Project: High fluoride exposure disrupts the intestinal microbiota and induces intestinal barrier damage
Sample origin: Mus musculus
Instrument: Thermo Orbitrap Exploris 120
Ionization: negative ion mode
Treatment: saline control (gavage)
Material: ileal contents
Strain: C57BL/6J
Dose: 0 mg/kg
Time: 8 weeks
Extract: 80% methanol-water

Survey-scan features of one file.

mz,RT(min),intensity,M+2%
144.045,4.05,2.0e6,-
259.064,4.05,1.6e6,-
343.175,4.05,1.5e6,-
379.212,4.05,1.4e6,-
233.085,4.05,8.4e5,-
365.232,4.05,5.8e5,-
388.179,4.06,6.9e5,-
315.123,4.06,4.6e5,-
544.338,4.06,9.9e5,-
416.264,4.06,8.6e5,-
507.258,4.06,5.9e5,-
349.201,4.06,4.2e5,-
679.333,4.07,7.1e5,-
571.351,4.07,6.2e5,-
449.240,4.07,5.5e5,-
317.196,4.07,5.3e5,-
321.018,4.07,4.9e5,-
385.222,4.07,4.0e5,-
653.338,4.07,2.4e6,9
543.283,4.07,4.1e5,-
521.323,4.08,2.4e6,-
243.080,4.08,5.3e5,-
358.168,4.08,4.2e5,-
458.275,4.08,3.1e6,-
448.236,4.08,2.0e6,-
576.266,4.08,1.4e6,-
243.123,4.08,1.3e6,-
485.192,4.08,9.0e5,-
547.386,4.08,5.0e5,-
761.238,4.08,4.8e5,-
789.196,4.09,8.7e5,-
373.186,4.09,6.5e5,-
439.186,4.09,1.3e6,-
271.154,4.09,5.0e5,-
409.258,4.09,4.2e5,-
393.194,4.10,3.2e6,5
421.258,4.10,1.5e6,-
599.358,4.10,1.2e6,39
367.085,4.10,1.1e6,-
913.389,4.10,9.6e5,-
432.241,4.10,6.0e5,-
489.321,4.10,3.9e5,-
554.315,4.10,1.8e6,-
407.079,4.10,1.8e6,-
228.009,4.10,1.7e6,-
771.267,4.10,7.4e5,-
934.533,4.10,6.2e5,-
389.254,4.10,5.1e5,-
985.645,4.10,4.0e5,-
352.121,4.11,1.9e6,-
351.090,4.11,1.8e6,-
229.108,4.11,9.4e5,-
270.048,4.11,7.7e5,-
457.235,4.11,7.4e5,31
275.095,4.11,6.7e5,-
423.075,4.11,6.5e5,-
455.134,4.11,5.6e5,-
515.269,4.11,5.5e5,-
885.431,4.11,4.7e5,-
843.525,4.11,4.0e5,-
523.374,4.11,1.8e6,-
356.153,4.11,1.6e6,-
351.999,4.11,8.5e5,-
379.012,4.11,7.8e5,-
199.097,4.11,4.4e5,-
744.069,4.11,3.9e5,-
215.002,4.12,4.4e5,-
329.117,4.12,4.1e5,-
500.348,4.12,1.3e6,-
622.443,4.12,8.5e5,-
373.128,4.12,6.0e5,-
371.113,4.12,4.1e5,-
482.257,4.12,3.9e5,-
450.296,4.13,6.5e5,-
536.322,4.13,5.0e5,-
416.989,4.13,4.0e5,-
318.138,4.13,4.0e5,-
364.996,4.13,1.8e6,-
731.383,4.13,7.1e5,-
297.145,4.13,3.9e5,-
529.265,4.13,6.9e5,-
465.248,4.13,5.9e5,-
565.322,4.13,4.2e5,-
519.307,4.14,2.7e6,-
535.374,4.14,1.4e6,-
345.228,4.14,1.2e6,-
418.280,4.14,8.9e5,-
373.259,4.14,5.8e5,-
350.106,4.14,5.8e5,-
411.205,4.14,4.9e5,-
419.243,4.14,4.8e5,-
413.891,4.15,2.7e6,82
729.369,4.15,1.7e6,-
199.996,4.15,1.5e6,-
417.885,4.15,8.5e5,-
467.211,4.15,6.7e5,-
603.059,4.15,5.2e5,-
472.255,4.15,5.1e5,-
409.222,4.15,4.3e5,-
507.108,4.16,1.5e6,-
545.280,4.16,1.3e6,-
296.110,4.16,1.2e6,-
289.027,4.16,6.1e5,-
381.227,4.16,5.8e5,-
437.254,4.16,5.4e5,-
411.238,4.16,5.2e5,-
288.113,4.16,4.8e5,-
677.332,4.16,1.7e6,-
579.401,4.16,1.2e6,-
542.315,4.16,7.0e5,-
552.298,4.16,5.2e5,-
551.361,4.16,4.7e5,-
228.511,4.16,4.5e5,-
583.313,4.17,7.3e5,-
499.300,4.17,1.8e6,-
367.175,4.17,6.6e5,-
745.325,4.17,4.1e5,-
565.396,4.18,1.4e6,-
508.758,4.18,1.1e6,-
491.285,4.18,1.1e6,-
572.326,4.18,8.6e5,-
491.262,4.18,8.2e5,-
415.102,4.18,7.4e5,-
364.179,4.18,7.0e5,-
773.283,4.18,6.1e5,-
571.205,4.18,4.0e5,-
458.275,4.18,1.8e6,-
575.406,4.18,1.2e6,-
517.280,4.18,8.9e5,-
486.251,4.18,7.7e5,-
486.271,4.18,6.1e5,-
663.337,4.18,4.1e5,-
200.498,4.18,3.9e5,-
590.246,4.19,1.7e6,10
503.300,4.19,1.3e6,-
287.611,4.19,1.3e6,-
236.096,4.19,8.9e5,-
888.583,4.19,7.5e5,-
500.276,4.19,7.3e5,-
213.976,4.19,6.6e5,-
489.322,4.19,6.1e5,-
444.260,4.19,5.9e5,-
537.345,4.19,3.9e5,-
448.236,4.20,1.4e6,-
561.281,4.20,9.2e5,-
201.113,4.20,8.2e5,-
387.238,4.20,5.3e5,-
255.066,4.20,5.2e5,-
955.490,4.20,3.9e5,-
362.164,4.20,3.9e5,-
283.061,4.20,1.0e6,-
301.201,4.20,4.2e5,-
505.317,4.21,8.3e5,-
329.102,4.21,4.4e5,-
540.300,4.21,1.5e6,-
549.306,4.21,1.4e6,-
499.272,4.21,1.1e6,-
481.316,4.21,8.7e5,-
517.317,4.21,7.6e5,69
643.260,4.21,6.5e5,-
605.309,4.21,6.0e5,48
570.310,4.22,2.9e6,-
615.338,4.22,2.5e6,13
536.322,4.22,1.0e6,-
581.786,4.22,6.5e5,-
547.294,4.22,3.2e6,-
588.230,4.22,1.3e6,-
494.258,4.22,1.8e6,-
568.320,4.22,1.0e6,-
492.243,4.22,8.5e5,-
367.212,4.22,6.8e5,-
373.150,4.22,4.9e5,-
179.035,4.22,4.9e5,-
613.322,4.22,4.6e5,-
564.437,4.23,1.2e6,-
496.326,4.23,6.7e5,-
561.311,4.23,6.5e5,-
445.328,4.23,4.2e5,-
255.160,4.23,3.9e5,-
207.994,4.23,1.1e6,-
548.297,4.23,1.1e6,-
556.294,4.23,5.6e5,-
535.327,4.23,4.9e5,-
639.298,4.23,4.6e5,-
437.267,4.23,3.9e5,-
567.317,4.24,3.2e6,-
508.327,4.24,2.5e6,6
442.190,4.24,1.6e6,-
583.314,4.24,1.0e6,16
495.260,4.24,5.1e5,-
286.165,4.24,7.2e5,-
586.338,4.24,6.1e5,-
516.227,4.24,5.5e5,-
451.269,4.25,1.6e6,-
499.752,4.25,7.5e5,-
298.115,4.25,1.1e6,-
345.100,4.25,1.1e6,-
391.189,4.25,6.8e5,-
365.196,4.25,4.1e5,-
971.484,4.25,4.0e5,-
